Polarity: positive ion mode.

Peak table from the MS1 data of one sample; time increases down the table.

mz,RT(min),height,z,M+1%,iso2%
246.861,10.99,2.9e3,-,-,-
111.982,11.00,7.9e3,-,-,-
272.933,11.00,3.1e3,-,-,-
352.880,11.00,2.9e3,-,-,-
88.953,11.00,1.7e4,-,-,-
198.941,11.00,1.1e4,-,-,-
280.097,11.00,8.3e3,-,-,-
350.834,11.00,7.0e3,-,-,-
100.113,11.00,6.8e3,-,-,-
368.845,11.00,5.1e3,-,-,-
216.952,11.00,3.3e3,-,-,-
461.809,11.00,2.9e3,-,-,-
317.057,11.00,2.8e3,-,-,-
239.966,11.01,2.5e3,-,-,-
177.948,11.02,5.9e3,-,-,-
307.905,11.04,4.1e3,-,-,-
217.994,11.04,3.7e3,-,-,-
243.922,11.05,2.8e3,-,-,-
278.935,11.06,3.6e3,-,-,-
234.946,11.07,3.2e3,-,-,-
274.958,11.09,2.6e3,-,-,-
236.939,11.10,5.6e3,-,-,-
279.910,11.14,3.7e3,-,-,-
111.968,11.15,4.6e3,-,-,-
217.997,11.16,3.3e3,-,-,-
274.958,11.16,3.0e3,-,-,-
220.166,11.18,2.3e3,-,-,-
177.950,11.19,6.3e3,-,-,-
234.943,11.20,2.4e3,-,-,-
276.895,11.21,4.8e3,-,-,-
272.933,11.22,2.7e3,-,-,-
278.935,11.24,3.5e3,-,-,-
217.994,11.24,3.5e3,-,-,-
234.946,11.24,2.4e3,-,-,-
231.904,11.24,2.6e3,-,-,-
130.018,11.25,3.2e3,-,-,-
257.979,11.26,5.9e3,-,-,-
278.932,11.26,3.6e3,-,-,-
130.016,11.31,3.8e3,-,-,-
274.958,11.32,2.9e3,-,-,-
219.005,11.33,5.2e3,-,-,-
217.997,11.35,3.5e3,-,-,-
236.942,11.35,4.8e3,-,-,-
279.907,11.36,4.4e3,-,-,-
194.150,11.36,4.2e3,-,-,-
357.080,11.36,2.7e3,-,-,-
257.975,11.37,7.4e3,-,-,-
257.979,11.44,8.0e3,-,-,-
220.169,11.45,2.8e3,-,-,-
216.086,11.45,2.7e3,-,-,-
307.905,11.46,3.1e3,-,-,-
111.968,11.48,3.0e3,-,-,-
216.083,11.49,2.8e3,-,-,-
88.953,11.50,1.9e4,-,-,-
478.829,11.50,1.4e4,-,-,-
77.040,11.50,1.4e4,-,-,-
198.941,11.50,1.3e4,-,-,-
280.097,11.50,8.1e3,-,-,-
231.908,11.50,7.7e3,-,-,-
350.833,11.50,7.5e3,-,-,-
100.112,11.50,6.4e3,-,-,-
368.846,11.50,6.0e3,-,-,-
491.829,11.50,5.4e3,-,-,-
192.943,11.50,3.0e3,-,-,-
361.868,11.50,3.0e3,-,-,-
302.040,11.50,2.7e3,-,-,-
185.559,11.51,3.2e3,-,-,-
216.089,11.51,2.7e3,-,-,-
165.046,11.52,3.0e3,-,-,-
217.997,11.52,3.0e3,-,-,-
274.961,11.53,3.2e3,-,-,-
220.169,11.53,2.9e3,-,-,-
255.942,11.55,8.2e3,-,-,-
279.907,11.56,4.1e3,-,-,-
357.076,11.56,3.2e3,-,-,-
276.895,11.56,2.5e3,-,-,-
255.945,11.56,8.2e3,-,-,-
274.961,11.58,3.3e3,-,-,-
236.942,11.59,4.4e3,-,-,-
247.891,11.59,2.5e3,-,-,-
357.082,11.60,2.7e3,-,-,-
239.969,11.61,2.9e3,-,-,-
219.896,11.63,3.0e3,-,-,-
274.965,11.64,3.5e3,-,-,-
219.899,11.64,3.1e3,-,-,-
218.000,11.65,2.7e3,-,-,-
255.945,11.65,8.7e3,-,-,-
220.169,11.66,3.2e3,-,-,-
236.939,11.66,4.2e3,-,-,-
279.907,11.67,4.0e3,-,-,-
274.961,11.67,3.7e3,-,-,-
220.166,11.67,2.9e3,-,-,-
239.966,11.70,2.8e3,-,-,-
279.910,11.71,3.8e3,-,-,-
155.980,11.71,2.5e3,-,-,-
255.942,11.72,7.6e3,-,-,-
241.995,11.75,2.4e3,-,-,-
255.945,11.75,7.6e3,-,-,-
272.933,11.79,3.1e3,-,-,-
237.074,11.79,3.7e3,-,-,-
257.979,11.81,1.0e4,-,-,-
236.942,11.81,3.8e3,-,-,-
155.980,11.81,2.4e3,-,-,-
216.086,11.82,2.7e3,-,-,-
220.169,11.86,3.1e3,-,-,-
239.969,11.88,3.1e3,-,-,-
217.994,11.90,2.5e3,-,-,-
282.907,11.91,2.4e3,-,-,-
220.166,11.92,3.4e3,-,-,-
239.966,11.93,3.2e3,-,-,-
237.077,11.97,3.2e3,-,-,-
126.992,11.97,2.5e3,-,-,-
217.997,11.98,2.5e3,-,-,-
